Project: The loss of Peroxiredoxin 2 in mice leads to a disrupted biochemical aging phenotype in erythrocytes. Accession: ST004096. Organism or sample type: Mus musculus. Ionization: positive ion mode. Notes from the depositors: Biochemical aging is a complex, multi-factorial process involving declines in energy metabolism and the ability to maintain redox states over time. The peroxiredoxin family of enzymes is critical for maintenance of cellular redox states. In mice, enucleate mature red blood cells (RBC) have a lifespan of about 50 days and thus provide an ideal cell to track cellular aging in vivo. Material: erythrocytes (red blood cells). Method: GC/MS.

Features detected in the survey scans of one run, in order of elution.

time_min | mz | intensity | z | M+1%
5.42 | 252.1 | 2.5e5 | 1 | 20
5.42 | 247.3 | 2.1e5 | - | -
5.42 | 155.1 | 2.1e5 | - | -
5.42 | 76.2 | 2.0e5 | - | -
5.42 | 116.0 | 1.7e5 | - | -
5.42 | 159.2 | 1.5e5 | - | -
5.42 | 144.2 | 1.4e5 | - | -
5.42 | 102.1 | 1.1e5 | - | -
5.42 | 158.2 | 1.1e5 | - | -
5.42 | 190.1 | 1.0e5 | - | -
5.42 | 174.2 | 1.0e5 | - | -
5.42 | 131.3 | 1.0e5 | - | -
5.42 | 132.1 | 9.5e4 | - | -
5.42 | 261.3 | 8.2e4 | 1 | 22
5.43 | 226.2 | 2.7e5 | - | -
5.43 | 205.2 | 2.3e5 | - | -
5.43 | 131.0 | 2.3e5 | - | -
5.43 | 59.1 | 2.0e5 | - | -
5.43 | 189.1 | 2.0e5 | - | -
5.43 | 206.0 | 1.7e5 | - | -
5.43 | 193.1 | 1.6e5 | - | -
5.43 | 130.2 | 1.5e5 | - | -
5.43 | 58.0 | 1.2e5 | - | -
5.43 | 115.0 | 9.0e4 | - | -
5.43 | 145.2 | 8.4e4 | - | -
5.43 | 117.1 | 8.2e4 | - | -
5.43 | 149.9 | 8.1e4 | - | -
5.43 | 103.2 | 8.0e4 | - | -
5.43 | 340.2 | 7.8e4 | - | -
5.43 | 211.1 | 7.7e4 | - | -
5.43 | 246.4 | 7.6e4 | - | -
5.43 | 192.2 | 1.5e5 | - | -
5.43 | 100.1 | 1.3e5 | - | -
5.43 | 195.1 | 7.5e4 | - | -
5.43 | 125.8 | 7.3e4 | - | -
5.44 | 78.1 | 6.9e4 | - | -
5.44 | 267.2 | 9.0e4 | - | -
5.45 | 71.1 | 2.6e5 | - | -
5.45 | 97.9 | 8.3e4 | - | -
5.45 | 148.7 | 7.3e4 | - | -
5.45 | 188.3 | 9.3e4 | - | -
5.46 | 84.1 | 1.8e5 | - | -
5.46 | 77.2 | 1.4e5 | - | -
5.46 | 125.4 | 1.1e5 | - | -
5.46 | 56.1 | 2.8e5 | - | -
5.46 | 99.1 | 1.8e5 | - | -
5.47 | 58.1 | 3.4e5 | - | -
5.47 | 70.1 | 2.1e5 | - | -
5.47 | 86.0 | 2.0e5 | - | -
5.47 | 98.3 | 8.0e4 | - | -
5.47 | 68.4 | 7.4e4 | - | -
5.47 | 55.1 | 7.5e4 | - | -
5.49 | 211.2 | 1.5e5 | - | -
5.49 | 198.2 | 1.0e5 | - | -
5.49 | 193.1 | 8.7e4 | - | -
5.49 | 281.1 | 2.1e5 | - | -
5.49 | 282.1 | 7.4e4 | - | -
5.49 | 149.4 | 6.8e4 | - | -
5.52 | 131.0 | 9.6e4 | - | -
5.52 | 191.6 | 8.1e4 | - | -
5.53 | 76.8 | 1.4e5 | - | -
5.53 | 114.1 | 9.3e4 | - | -
5.54 | 84.2 | 1.7e5 | - | -
5.55 | 392.1 | 3.1e5 | 1 | 33
5.55 | 126.2 | 7.1e4 | - | -
5.57 | 146.1 | 2.2e5 | - | -
5.57 | 151.1 | 1.6e5 | - | -
5.57 | 190.1 | 1.4e5 | - | -
5.57 | 210.9 | 1.3e5 | - | -
5.57 | 145.1 | 1.0e5 | - | -
5.57 | 86.1 | 8.1e4 | - | -
5.57 | 390.3 | 7.2e4 | - | -
5.57 | 338.2 | 6.9e4 | - | -
5.57 | 168.1 | 3.4e5 | 1 | 13
5.57 | 252.0 | 3.3e5 | 1 | 28
5.57 | 336.2 | 3.2e5 | - | -
5.57 | 133.1 | 2.7e5 | - | -
5.57 | 192.1 | 2.5e5 | - | -
5.57 | 206.3 | 2.4e5 | - | -
5.57 | 188.3 | 2.1e5 | - | -
5.57 | 59.1 | 2.0e5 | - | -
5.57 | 193.1 | 1.7e5 | - | -
5.57 | 337.2 | 1.6e5 | - | -
5.57 | 247.0 | 1.6e5 | - | -
5.57 | 76.1 | 1.5e5 | - | -
5.57 | 174.2 | 1.3e5 | - | -
5.57 | 232.1 | 1.2e5 | 1 | 27
5.57 | 340.3 | 1.2e5 | - | -
5.57 | 158.1 | 1.1e5 | - | -
5.57 | 117.0 | 1.1e5 | - | -
5.57 | 210.1 | 1.0e5 | - | -
5.57 | 187.7 | 1.0e5 | - | -
5.57 | 177.2 | 9.7e4 | - | -
5.57 | 70.1 | 9.4e4 | - | -
5.57 | 71.2 | 9.2e4 | - | -
5.57 | 103.2 | 8.6e4 | - | -
5.57 | 172.2 | 7.6e4 | - | -
5.57 | 66.1 | 7.4e4 | - | -
5.57 | 134.0 | 7.0e4 | - | -
5.57 | 163.0 | 6.9e4 | - | -
5.57 | 216.2 | 2.0e5 | - | -
5.57 | 131.0 | 1.2e5 | - | -
5.57 | 135.1 | 8.1e4 | - | -
5.57 | 95.9 | 7.8e4 | - | -
5.57 | 134.2 | 7.4e4 | - | -
5.61 | 146.7 | 2.8e5 | - | -
5.62 | 188.2 | 1.2e5 | - | -
5.62 | 197.3 | 9.9e4 | - | -
5.62 | 186.2 | 9.2e4 | - | -
5.63 | 56.1 | 1.6e5 | - | -
5.63 | 96.3 | 7.4e4 | - | -
5.63 | 78.1 | 6.9e4 | - | -
5.64 | 131.0 | 2.1e5 | - | -
5.64 | 191.0 | 1.5e5 | - | -
5.64 | 194.1 | 1.2e5 | - | -
5.64 | 242.1 | 9.4e4 | - | -
5.64 | 102.1 | 9.0e4 | - | -
5.64 | 193.2 | 2.0e5 | - | -
5.64 | 133.1 | 2.0e5 | - | -
5.64 | 177.1 | 1.7e5 | - | -
5.64 | 178.1 | 1.7e5 | - | -
5.64 | 221.1 | 1.5e5 | 1 | 26
5.64 | 243.1 | 1.4e5 | - | -
5.64 | 266.2 | 1.1e5 | - | -
5.64 | 59.1 | 1.1e5 | - | -
5.64 | 145.1 | 1.1e5 | - | -
5.64 | 168.1 | 1.1e5 | - | -
5.64 | 158.2 | 1.1e5 | - | -
5.64 | 58.2 | 1.0e5 | - | -
5.64 | 132.2 | 1.0e5 | - | -
5.64 | 150.0 | 9.8e4 | - | -
5.64 | 117.1 | 9.4e4 | - | -
5.64 | 262.2 | 9.0e4 | - | -
5.64 | 195.1 | 7.3e4 | - | -
5.64 | 172.9 | 7.1e4 | - | -
5.64 | 180.2 | 7.0e4 | - | -
5.64 | 134.0 | 6.9e4 | - | -
5.64 | 146.3 | 2.5e5 | - | -
5.64 | 100.1 | 2.1e5 | - | -
5.64 | 130.6 | 1.8e5 | - | -
5.64 | 71.3 | 1.7e5 | - | -
5.64 | 131.3 | 1.1e5 | - | -
5.64 | 115.1 | 9.0e4 | - | -
5.64 | 66.1 | 7.3e4 | - | -
5.65 | 120.0 | 9.0e4 | - | -
5.65 | 265.3 | 8.7e4 | - | -
5.65 | 57.2 | 7.4e4 | - | -
5.67 | 96.1 | 9.8e4 | - | -
5.69 | 239.2 | 1.1e5 | - | -
5.69 | 131.1 | 1.0e5 | - | -
5.69 | 56.1 | 2.3e5 | - | -
5.69 | 69.0 | 1.5e5 | - | -
5.69 | 392.2 | 9.1e4 | - | -
5.69 | 146.2 | 8.9e4 | - | -
5.69 | 240.1 | 8.5e4 | - | -
5.69 | 170.0 | 7.3e4 | - | -
5.69 | 392.0 | 1.2e5 | 1 | 37
5.69 | 211.1 | 8.1e4 | - | -
5.69 | 240.3 | 6.8e4 | - | -
5.70 | 281.1 | 2.0e5 | 1 | 30
5.70 | 205.3 | 8.3e4 | - | -
5.70 | 100.1 | 3.0e5 | - | -
5.71 | 281.3 | 1.4e5 | - | -
5.71 | 86.1 | 6.8e4 | - | -
5.72 | 193.1 | 7.1e4 | - | -
5.72 | 146.6 | 1.5e5 | - | -
5.73 | 145.2 | 1.1e5 | - | -
5.73 | 218.2 | 7.7e4 | - | -
5.74 | 69.3 | 1.1e5 | - | -
5.74 | 190.7 | 7.1e4 | - | -
5.74 | 130.0 | 1.9e5 | - | -
5.74 | 129.1 | 7.5e4 | - | -
5.74 | 131.0 | 7.1e4 | - | -
5.75 | 202.2 | 1.3e5 | - | -
5.75 | 221.2 | 9.0e4 | - | -
5.77 | 198.2 | 9.2e4 | - | -
5.77 | 146.2 | 1.2e5 | - | -
5.78 | 209.1 | 1.1e5 | - | -
5.78 | 191.2 | 8.8e4 | - | -
5.78 | 149.2 | 8.6e4 | - | -
5.79 | 281.1 | 2.1e5 | 1 | 28
5.79 | 133.0 | 2.0e5 | - | -
5.79 | 206.7 | 1.9e5 | - | -
5.79 | 255.1 | 1.1e5 | - | -
5.79 | 270.1 | 8.9e4 | - | -
5.79 | 170.1 | 7.2e4 | - | -
5.80 | 103.1 | 2.1e5 | - | -
5.80 | 189.2 | 1.2e5 | - | -
5.80 | 227.2 | 1.2e5 | - | -
5.80 | 59.1 | 1.2e5 | - | -
5.80 | 210.0 | 1.0e5 | - | -
5.80 | 280.7 | 9.4e4 | - | -
5.80 | 65.9 | 8.2e4 | - | -
5.80 | 254.5 | 8.7e4 | - | -
5.81 | 76.0 | 1.0e5 | - | -
5.82 | 192.2 | 1.0e5 | - | -
5.82 | 131.1 | 7.1e4 | - | -
5.82 | 253.2 | 2.1e5 | - | -
5.82 | 173.0 | 1.8e5 | - | -
5.82 | 56.1 | 1.2e5 | - | -
5.82 | 172.0 | 1.1e5 | - | -
5.82 | 327.2 | 7.7e4 | 1 | 29
5.82 | 326.9 | 7.2e4 | 1 | 31
5.83 | 71.3 | 7.1e4 | - | -
5.84 | 191.1 | 1.4e5 | - | -
5.85 | 66.2 | 7.9e4 | - | -
5.86 | 190.7 | 7.8e4 | - | -
5.86 | 146.5 | 1.7e5 | - | -
5.86 | 69.1 | 1.5e5 | - | -
5.86 | 120.0 | 7.3e4 | - | -
5.88 | 206.6 | 1.8e5 | - | -
5.88 | 188.2 | 9.1e4 | - | -
5.93 | 149.1 | 7.3e4 | - | -
5.93 | 74.4 | 1.2e5 | - | -
5.93 | 189.2 | 9.8e4 | - | -
5.93 | 120.0 | 8.8e4 | - | -
5.95 | 205.4 | 1.1e5 | - | -
5.96 | 84.1 | 8.1e4 | - | -
5.96 | 210.1 | 1.5e5 | - | -
5.97 | 98.1 | 1.8e5 | - | -
5.98 | 133.1 | 9.4e4 | - | -
5.98 | 171.2 | 3.3e5 | - | -
5.98 | 188.3 | 2.2e5 | - | -
5.98 | 208.2 | 1.6e5 | - | -
5.98 | 72.2 | 2.6e5 | - | -
5.98 | 74.1 | 2.4e5 | - | -
5.98 | 146.1 | 2.1e5 | - | -
5.98 | 131.1 | 1.7e5 | - | -
5.98 | 59.1 | 1.4e5 | - | -
5.98 | 99.1 | 1.4e5 | - | -
5.98 | 173.2 | 1.1e5 | 1 | 20
5.98 | 100.1 | 1.1e5 | - | -
5.98 | 79.1 | 1.0e5 | - | -
5.98 | 172.3 | 9.9e4 | - | -
5.98 | 132.1 | 9.7e4 | - | -
5.98 | 78.0 | 9.0e4 | - | -
5.98 | 206.2 | 8.0e4 | - | -
5.98 | 70.1 | 7.5e4 | - | -
5.98 | 57.3 | 6.8e4 | - | -
5.99 | 145.7 | 2.6e5 | - | -
5.99 | 66.1 | 1.6e5 | - | -
5.99 | 130.1 | 1.4e5 | - | -
5.99 | 65.7 | 1.2e5 | - | -
5.99 | 170.3 | 1.1e5 | - | -
5.99 | 98.9 | 1.0e5 | - | -
5.99 | 71.0 | 9.6e4 | - | -
5.99 | 187.4 | 8.2e4 | - | -
5.99 | 87.1 | 7.7e4 | - | -
6.00 | 120.1 | 7.4e4 | - | -
6.00 | 56.1 | 1.5e5 | - | -
6.00 | 112.2 | 1.0e5 | - | -
6.00 | 209.4 | 6.9e4 | - | -
6.01 | 114.1 | 1.2e5 | - | -
6.01 | 198.2 | 9.8e4 | 1 | 22
6.01 | 126.3 | 7.2e4 | - | -
6.02 | 58.2 | 8.5e4 | - | -
6.02 | 146.6 | 2.9e5 | - | -
6.02 | 86.1 | 7.9e4 | - | -
6.03 | 192.1 | 2.9e5 | 1 | 24
6.03 | 191.1 | 1.8e5 | - | -
6.03 | 163.1 | 9.2e4 | - | -
6.03 | 123.1 | 6.9e4 | - | -
6.04 | 179.1 | 9.1e4 | 1 | 17
6.04 | 237.0 | 1.1e5 | - | -
6.04 | 241.1 | 8.6e4 | - | -
6.04 | 96.3 | 6.9e4 | - | -
6.05 | 209.1 | 8.5e4 | - | -
6.05 | 193.3 | 6.9e4 | - | -
6.05 | 132.9 | 6.8e4 | - | -
6.06 | 86.1 | 1.3e5 | - | -
6.08 | 241.1 | 9.1e4 | - | -
6.08 | 221.1 | 7.2e4 | - | -
6.12 | 68.6 | 8.8e4 | - | -
6.12 | 216.3 | 8.8e4 | - | -
6.13 | 101.1 | 1.6e5 | - | -
6.13 | 99.4 | 9.3e4 | - | -
6.14 | 128.0 | 2.4e5 | - | -
6.14 | 71.2 | 8.0e4 | - | -
6.15 | 115.2 | 1.6e5 | - | -
6.15 | 95.9 | 8.1e4 | 1 | 15
6.15 | 143.1 | 8.0e4 | - | -
6.15 | 169.0 | 7.8e4 | - | -
6.17 | 174.2 | 3.2e5 | - | -
6.19 | 130.0 | 1.0e5 | - | -
6.19 | 68.2 | 8.6e4 | - | -
6.19 | 144.0 | 7.8e4 | - | -
6.19 | 229.0 | 7.6e4 | - | -
6.19 | 186.0 | 7.0e4 | - | -
6.20 | 223.2 | 3.3e5 | - | -
6.20 | 56.1 | 3.3e5 | - | -
6.20 | 107.1 | 3.0e5 | - | -
6.20 | 197.1 | 2.9e5 | 1 | 15
6.20 | 310.7 | 2.8e5 | - | -
6.20 | 188.1 | 2.7e5 | - | -
6.20 | 85.1 | 2.6e5 | - | -
6.20 | 290.7 | 2.4e5 | - | -
6.20 | 112.1 | 2.3e5 | - | -
6.20 | 106.1 | 2.2e5 | - | -
6.20 | 220.3 | 2.2e5 | - | -
6.20 | 79.1 | 2.2e5 | - | -
6.20 | 309.8 | 2.2e5 | - | -
6.20 | 118.0 | 2.1e5 | - | -
6.20 | 268.1 | 2.0e5 | - | -
6.20 | 126.1 | 2.0e5 | - | -
6.20 | 161.0 | 1.9e5 | - | -
6.20 | 187.1 | 1.7e5 | - | -
6.20 | 289.1 | 1.7e5 | - | -
6.20 | 175.2 | 1.5e5 | - | -
6.20 | 279.5 | 1.5e5 | - | -
6.20 | 238.2 | 1.5e5 | - | -
6.20 | 86.1 | 1.4e5 | - | -
6.20 | 254.0 | 1.4e5 | - | -
6.20 | 66.1 | 1.3e5 | - | -
6.20 | 101.1 | 1.2e5 | - | -
6.20 | 305.9 | 1.1e5 | - | -
6.20 | 239.2 | 1.0e5 | 1 | 24
6.20 | 265.2 | 8.8e4 | - | -
6.20 | 88.0 | 8.1e4 | - | -
6.20 | 125.2 | 8.0e4 | - | -
6.20 | 109.0 | 7.7e4 | - | -
6.20 | 108.2 | 7.7e4 | - | -
6.20 | 124.1 | 7.6e4 | - | -
6.20 | 62.1 | 6.9e4 | - | -
6.20 | 255.1 | 3.3e5 | 1 | 26
6.20 | 116.1 | 3.3e5 | - | -
6.20 | 78.1 | 3.2e5 | - | -
6.20 | 102.1 | 3.2e5 | - | -
6.20 | 55.1 | 3.1e5 | - | -
6.20 | 87.1 | 3.1e5 | - | -
6.20 | 178.0 | 2.7e5 | - | -
6.20 | 166.0 | 2.4e5 | - | -
6.20 | 150.0 | 2.1e5 | - | -
6.20 | 204.2 | 2.0e5 | - | -
6.20 | 113.1 | 1.8e5 | - | -
6.20 | 203.5 | 1.8e5 | - | -
6.20 | 63.2 | 1.8e5 | - | -
6.20 | 164.1 | 1.8e5 | - | -
6.20 | 122.0 | 1.7e5 | - | -
6.20 | 176.1 | 1.5e5 | - | -
6.20 | 129.2 | 1.4e5 | - | -
6.20 | 144.4 | 1.4e5 | - | -
6.20 | 51.0 | 1.3e5 | - | -
6.20 | 288.1 | 1.3e5 | - | -
6.20 | 84.0 | 1.1e5 | - | -
6.20 | 52.1 | 1.1e5 | - | -
6.20 | 143.1 | 1.0e5 | - | -
6.20 | 66.9 | 9.6e4 | - | -
6.20 | 238.8 | 9.4e4 | 1 | 25
6.20 | 277.9 | 8.4e4 | - | -
6.20 | 201.2 | 8.2e4 | - | -
6.20 | 202.9 | 7.9e4 | - | -
6.20 | 146.5 | 3.2e5 | - | -
6.20 | 280.8 | 2.1e5 | - | -
6.20 | 51.2 | 9.6e4 | - | -
6.20 | 202.6 | 7.7e4 | - | -
6.21 | 157.9 | 2.9e5 | - | -
6.21 | 218.2 | 9.5e4 | - | -
6.21 | 159.1 | 8.8e4 | - | -
6.21 | 157.1 | 8.8e4 | - | -
6.22 | 283.3 | 1.2e5 | - | -
6.22 | 99.2 | 1.1e5 | - | -
6.22 | 54.2 | 9.6e4 | - | -
6.23 | 160.2 | 1.6e5 | - | -
6.23 | 126.0 | 1.2e5 | - | -
6.23 | 128.2 | 3.0e5 | - | -
6.23 | 100.1 | 2.6e5 | - | -
6.23 | 98.1 | 1.0e5 | - | -
6.23 | 143.1 | 8.8e4 | - | -
6.23 | 96.2 | 8.5e4 | - | -
6.25 | 197.4 | 7.4e4 | - | -
6.25 | 197.0 | 8.6e4 | 1 | 24
6.26 | 208.9 | 8.3e4 | - | -
6.27 | 188.2 | 7.0e4 | - | -
6.31 | 110.1 | 7.9e4 | - | -
6.32 | 146.1 | 1.1e5 | - | -
6.33 | 114.0 | 1.3e5 | - | -
6.33 | 206.3 | 1.3e5 | - | -
6.33 | 189.3 | 8.1e4 | - | -
6.36 | 169.3 | 1.0e5 | - | -
6.38 | 158.3 | 2.4e5 | 1 | 13
6.39 | 218.3 | 9.6e4 | - | -
6.40 | 206.1 | 7.0e4 | - | -
6.40 | 112.2 | 1.1e5 | 1 | 13
6.41 | 208.1 | 1.8e5 | - | -
6.41 | 266.1 | 1.5e5 | - | -
6.41 | 168.0 | 8.8e4 | - | -
6.41 | 193.1 | 8.5e4 | - | -
6.41 | 86.1 | 7.7e4 | - | -
6.41 | 188.2 | 7.0e4 | - | -
6.42 | 151.0 | 2.5e5 | 1 | 13
6.42 | 174.1 | 1.6e5 | 1 | 12
6.42 | 155.0 | 1.1e5 | - | -
6.42 | 267.2 | 1.0e5 | - | -
6.42 | 265.5 | 8.3e4 | - | -
6.42 | 178.2 | 7.9e4 | - | -
6.42 | 431.2 | 7.0e4 | - | -
6.42 | 205.4 | 7.0e4 | - | -
6.42 | 133.1 | 1.1e5 | - | -
6.42 | 191.9 | 8.1e4 | - | -
6.43 | 141.4 | 2.2e5 | - | -
